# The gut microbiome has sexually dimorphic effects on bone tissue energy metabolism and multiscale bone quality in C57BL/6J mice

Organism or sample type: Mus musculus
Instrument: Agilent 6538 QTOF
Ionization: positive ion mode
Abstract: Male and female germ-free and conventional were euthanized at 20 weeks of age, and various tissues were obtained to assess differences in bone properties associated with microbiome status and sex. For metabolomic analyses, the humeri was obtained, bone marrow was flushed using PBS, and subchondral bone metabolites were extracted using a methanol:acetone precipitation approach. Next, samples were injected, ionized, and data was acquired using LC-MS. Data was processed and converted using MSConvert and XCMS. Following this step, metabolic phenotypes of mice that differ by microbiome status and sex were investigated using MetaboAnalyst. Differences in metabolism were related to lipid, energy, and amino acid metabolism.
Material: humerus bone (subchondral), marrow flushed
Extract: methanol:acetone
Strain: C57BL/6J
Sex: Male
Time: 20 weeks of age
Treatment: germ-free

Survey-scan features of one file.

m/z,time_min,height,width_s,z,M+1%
231.058,22.26,1.7e3,7,-,-
153.116,22.28,3.8e3,8,-,-
215.119,22.28,3.3e3,38,-,-
255.054,22.30,1.6e3,10,-,-
311.923,22.32,3.1e3,31,-,-
151.121,22.35,3.4e3,20,-,-
259.108,22.35,2.8e3,19,-,-
522.586,22.35,2.0e3,8,-,-
705.573,22.35,1.8e3,26,-,-
438.187,22.37,2.8e3,14,-,-
369.880,22.39,1.8e3,14,-,-
175.952,22.42,2.9e3,27,-,-
213.144,22.42,2.3e3,14,-,-
550.620,22.44,5.8e3,50,-,-
349.176,22.44,2.2e3,27,-,-
245.127,22.44,2.2e3,16,-,-
165.135,22.44,1.7e3,11,-,-
184.883,22.46,8.1e3,45,-,-
522.594,22.46,2.6e3,10,-,-
410.854,22.46,2.0e3,8,-,-
285.329,22.48,3.8e3,46,-,-
331.204,22.48,2.9e3,35,-,-
124.318,22.48,2.6e3,10,-,-
206.890,22.48,2.1e3,25,-,-
437.867,22.51,3.6e3,46,-,-
489.882,22.51,2.2e3,29,-,-
133.956,22.53,2.9e3,27,-,-
379.913,22.53,2.8e3,35,-,-
551.624,22.53,2.5e3,33,-,-
284.907,22.55,2.6e3,76,-,-
625.854,22.57,2.8e3,33,-,-
505.860,22.57,2.1e3,11,-,-
268.257,22.60,2.4e3,25,-,-
227.158,22.64,2.5e3,38,-,-
124.369,22.64,1.4e3,8,-,-
447.901,22.67,4.4e3,29,-,-
777.808,22.67,2.6e3,11,-,-
421.896,22.67,2.4e3,8,-,-
124.291,22.67,2.1e3,15,-,-
447.894,22.69,4.3e3,27,-,-
573.840,22.69,3.1e3,40,-,-
515.882,22.71,3.2e3,76,-,-
693.843,22.71,2.8e3,54,-,-
522.586,22.71,2.4e3,16,-,-
886.759,22.71,2.0e3,10,-,-
761.829,22.71,2.0e3,12,-,-
583.873,22.73,3.8e3,133,-,-
161.013,22.73,2.2e3,7,-,-
104.104,22.76,8.1e3,48,-,-
709.819,22.76,2.8e3,27,-,-
394.876,22.76,2.2e3,11,-,-
530.855,22.78,3.0e3,41,-,-
651.855,22.78,2.8e3,35,-,-
354.892,22.78,2.6e3,19,-,-
818.770,22.78,1.7e3,22,-,-
289.155,22.80,2.5e3,67,-,-
404.912,22.82,6.7e3,20,-,-
787.831,22.82,3.3e3,109,-,-
913.778,22.82,2.0e3,22,-,-
981.766,22.82,1.7e3,15,-,-
124.284,22.82,1.6e3,14,-,-
336.925,22.85,7.5e3,34,-,-
368.417,22.85,2.8e3,59,-,-
641.825,22.85,2.2e3,26,-,-
352.890,22.87,7.1e3,105,-,-
744.848,22.87,4.6e3,20,-,-
133.956,22.87,2.6e3,18,-,-
420.882,22.89,8.5e3,34,-,-
719.843,22.89,3.4e3,123,-,-
750.783,22.89,2.6e3,30,-,-
777.799,22.89,2.6e3,45,-,-
490.861,22.89,2.1e3,27,-,-
666.822,22.92,2.9e3,63,-,-
718.845,22.92,2.4e3,18,-,-
614.810,22.92,2.1e3,22,-,-
124.183,22.92,2.1e3,7,-,-
598.842,22.94,4.0e3,83,-,-
116.102,22.94,3.1e3,15,-,-
682.794,22.94,1.9e3,19,-,-
124.241,22.94,1.8e3,7,-,-
437.190,22.96,3.1e3,7,-,-
410.847,22.96,2.5e3,44,-,-
295.087,23.01,2.8e3,8,-,-
682.803,23.03,2.3e3,11,-,-
886.758,23.05,2.5e3,25,-,-
954.741,23.05,2.0e3,23,-,-
990.789,23.05,1.7e3,8,-,-
488.867,23.07,6.8e3,106,-,-
162.992,23.10,5.0e3,22,-,-
734.812,23.10,2.2e3,14,-,-
472.898,23.12,8.2e3,95,-,-
166.133,23.12,6.8e3,11,-,-
349.176,23.12,2.3e3,10,-,-
750.783,23.14,2.4e3,19,-,-
354.892,23.14,2.1e3,8,-,-
870.783,23.16,2.6e3,76,-,-
447.894,23.19,3.8e3,53,-,-
124.160,23.19,2.6e3,22,-,-
336.925,23.23,7.6e3,27,-,-
227.158,23.23,2.4e3,22,-,-
1006.758,23.23,2.4e3,65,-,-
128.140,23.23,2.1e3,8,-,-
896.786,23.26,5.7e3,93,-,-
447.901,23.26,3.3e3,23,-,-
802.788,23.26,2.7e3,15,-,-
786.826,23.26,2.4e3,38,-,-
420.882,23.28,8.4e3,41,-,-
270.975,23.28,6.9e3,104,-,-
404.912,23.28,6.5e3,22,-,-
1168.736,23.28,2.8e3,65,-,-
802.797,23.28,2.5e3,42,-,-
692.827,23.30,8.1e3,97,-,-
771.845,23.30,2.2e3,8,-,-
626.838,23.32,2.7e3,93,-,-
133.956,23.32,2.7e3,14,-,-
116.106,23.32,2.6e3,14,-,-
162.992,23.35,4.7e3,22,-,-
215.119,23.35,2.8e3,23,-,-
651.855,23.35,2.7e3,64,-,-
336.918,23.37,7.5e3,52,-,-
404.905,23.37,6.6e3,45,-,-
964.773,23.37,4.4e3,80,-,-
422.875,23.37,3.7e3,110,-,-
139.121,23.37,3.5e3,10,-,-
991.791,23.37,2.7e3,34,-,-
139.100,23.39,5.3e3,10,-,-
146.978,23.41,3.8e3,121,-,-
762.809,23.41,3.1e3,87,-,-
830.796,23.41,2.6e3,59,-,-
556.856,23.44,6.6e3,94,-,-
1100.747,23.44,3.3e3,84,-,-
490.861,23.44,2.5e3,12,-,-
1152.762,23.44,1.7e3,10,-,-
1110.775,23.46,5.0e3,67,-,-
880.817,23.46,3.0e3,83,-,-
1246.746,23.46,2.8e3,75,-,-
854.815,23.46,2.8e3,84,-,-
938.769,23.46,2.6e3,78,-,-
1168.725,23.46,2.4e3,10,-,-
922.801,23.46,2.2e3,38,-,-
567.882,23.46,2.2e3,7,-,-
1314.735,23.46,2.1e3,33,-,-
319.145,23.46,2.0e3,11,-,-
624.837,23.48,7.1e3,104,-,-
828.802,23.48,6.6e3,83,-,-
1042.789,23.48,5.8e3,67,-,-
812.830,23.48,3.7e3,95,-,-
855.818,23.48,3.0e3,109,-,-
886.759,23.48,2.1e3,12,-,-
990.788,23.48,2.0e3,12,-,-
948.804,23.51,3.2e3,79,-,-
139.104,23.53,4.5e3,12,-,-
1016.790,23.53,2.9e3,64,-,-
898.785,23.53,2.3e3,31,-,-
760.812,23.55,7.7e3,95,-,-
744.839,23.55,6.6e3,82,-,-
1032.761,23.55,3.9e3,83,-,-
431.913,23.55,2.6e3,25,-,-
703.855,23.55,2.3e3,44,-,-
966.766,23.55,2.2e3,11,-,-
558.852,23.57,2.8e3,22,-,-
839.832,23.57,2.5e3,44,-,-
694.824,23.60,3.1e3,93,-,-
750.783,23.60,1.8e3,8,-,-
676.854,23.62,7.4e3,101,-,-
1236.721,23.62,2.0e3,20,-,-
540.887,23.64,6.3e3,11,-,-
923.804,23.64,2.6e3,117,-,-
139.117,23.71,4.7e3,27,-,-
431.913,23.76,2.0e3,18,-,-
922.798,23.76,1.9e3,18,-,-
1382.715,23.76,1.8e3,19,-,-
124.160,23.78,2.2e3,22,-,-
404.905,23.82,5.1e3,19,-,-
254.244,23.85,2.3e3,22,-,-
126.969,23.87,2.7e3,22,-,-
298.965,23.89,3.7e3,79,-,-
269.991,23.89,2.7e3,44,-,-
598.833,23.89,2.4e3,18,-,-
116.102,23.94,2.6e3,16,-,-
349.176,23.94,2.2e3,12,-,-
870.774,23.96,2.0e3,20,-,-
404.912,23.98,4.2e3,37,-,-
437.183,23.98,2.9e3,27,-,-
106.955,24.00,2.5e3,14,-,-
437.190,24.07,2.8e3,18,-,-
447.901,24.07,2.5e3,15,-,-
169.168,24.07,2.1e3,23,-,-
231.058,24.12,2.5e3,37,-,-
213.144,24.14,2.5e3,27,-,-
389.243,24.14,2.4e3,38,-,-
282.277,24.14,2.3e3,8,-,-
305.148,24.16,4.6e3,15,-,-
231.053,24.16,2.6e3,22,-,-
215.119,24.19,2.8e3,18,-,-
431.913,24.23,2.1e3,16,-,-
744.839,24.28,3.3e3,11,-,-
162.996,24.30,7.0e3,15,-,-
160.031,24.32,2.7e3,25,-,-
289.155,24.32,2.2e3,34,-,-
